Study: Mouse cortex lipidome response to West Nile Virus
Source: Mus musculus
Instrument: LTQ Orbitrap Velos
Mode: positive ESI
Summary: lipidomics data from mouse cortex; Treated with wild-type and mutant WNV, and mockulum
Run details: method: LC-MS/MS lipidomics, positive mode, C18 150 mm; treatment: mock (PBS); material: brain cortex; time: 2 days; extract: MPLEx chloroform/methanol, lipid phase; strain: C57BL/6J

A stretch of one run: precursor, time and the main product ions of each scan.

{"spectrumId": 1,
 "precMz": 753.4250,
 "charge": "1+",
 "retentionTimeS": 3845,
 "x": [339.966, 361.340, 379.376, 735.853, 736.522],
 "y": [16, 34, 100, 11, 29]}

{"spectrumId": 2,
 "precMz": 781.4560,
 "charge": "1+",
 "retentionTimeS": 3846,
 "x": [251.268, 387.266, 442.245, 599.123, 601.851, 619.868, 722.682, 723.553, 738.169, 738.827],
 "y": [8, 7, 5, 5, 18, 7, 13, 9, 11, 100]}

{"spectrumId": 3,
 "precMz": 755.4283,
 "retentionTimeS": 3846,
 "x": [263.165, 340.068, 341.062, 342.043, 362.447, 363.424, 379.408, 380.379, 381.438, 396.933, 614.661, 695.067, 695.728, 696.657, 711.805, 712.749, 737.487, 738.548],
 "y": [6, 22, 16, 9, 16, 13, 100, 61, 74, 5, 12, 7, 17, 11, 13, 4, 31, 85]}

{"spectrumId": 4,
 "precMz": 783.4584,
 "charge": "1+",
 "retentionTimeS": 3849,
 "x": [146.982, 184.073, 185.076, 264.269, 600.502],
 "y": [13, 100, 13, 4, 6]}

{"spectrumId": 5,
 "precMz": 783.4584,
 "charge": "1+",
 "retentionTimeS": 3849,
 "x": [184.104, 599.917, 600.723, 603.844, 605.780, 621.758, 642.554, 663.535, 713.333, 723.624, 724.627, 740.755, 766.754],
 "y": [36, 4, 15, 29, 4, 29, 9, 4, 4, 6, 100, 25, 6]}

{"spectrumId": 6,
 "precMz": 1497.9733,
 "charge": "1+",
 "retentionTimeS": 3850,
 "x": [337.289, 597.519, 598.485, 599.640, 600.621, 623.556, 624.612, 625.690, 626.627, 650.673, 736.708, 762.075, 763.783, 846.614, 847.491, 848.733, 854.610, 855.550, 856.661, 871.598, 872.583, 873.570, 874.644, 875.614, 876.581, 880.396, 897.610, 898.550, 899.572, 900.619, 901.707, 923.649, 924.562, 925.637, 1479.032, 1480.131],
 "y": [4, 8, 11, 30, 15, 17, 20, 19, 5, 6, 5, 4, 6, 5, 4, 11, 5, 6, 12, 16, 41, 100, 65, 15, 4, 6, 37, 83, 96, 44, 11, 7, 11, 6, 9, 7]}

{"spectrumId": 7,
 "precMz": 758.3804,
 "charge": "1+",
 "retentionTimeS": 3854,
 "x": [95.085, 97.101, 109.102, 146.981, 184.073, 294.313, 299.062, 339.289, 367.320, 369.335, 390.275, 392.292, 395.351, 753.423, 758.382],
 "y": [6, 5, 5, 9, 100, 8, 5, 13, 98, 45, 6, 19, 11, 5, 68]}

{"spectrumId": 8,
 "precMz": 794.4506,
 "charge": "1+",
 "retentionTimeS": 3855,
 "x": [252.268, 264.268, 282.278],
 "y": [11, 100, 10]}

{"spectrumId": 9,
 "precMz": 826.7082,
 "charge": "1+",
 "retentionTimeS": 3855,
 "x": [664.651, 673.631, 685.558, 767.603, 783.683, 808.810],
 "y": [6, 7, 8, 100, 10, 10]}

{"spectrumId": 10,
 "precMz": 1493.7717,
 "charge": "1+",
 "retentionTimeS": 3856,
 "x": [597.561, 623.568, 823.609, 853.612, 869.607, 871.515, 872.536, 873.517, 879.656, 895.682, 896.695, 897.577, 945.528],
 "y": [26, 31, 4, 6, 5, 89, 6, 8, 6, 14, 6, 100, 8]}

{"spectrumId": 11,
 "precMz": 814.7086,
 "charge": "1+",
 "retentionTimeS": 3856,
 "x": [120.966, 124.999, 164.008, 184.073, 185.076, 207.998, 651.530, 673.514],
 "y": [17, 5, 11, 100, 5, 4, 4, 11]}

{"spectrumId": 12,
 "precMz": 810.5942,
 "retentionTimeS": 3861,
 "x": [264.241, 265.253, 266.221, 618.777, 628.733, 629.806, 630.714, 631.643, 632.742, 647.742, 648.727],
 "y": [19, 17, 4, 6, 10, 26, 100, 5, 12, 10, 43]}
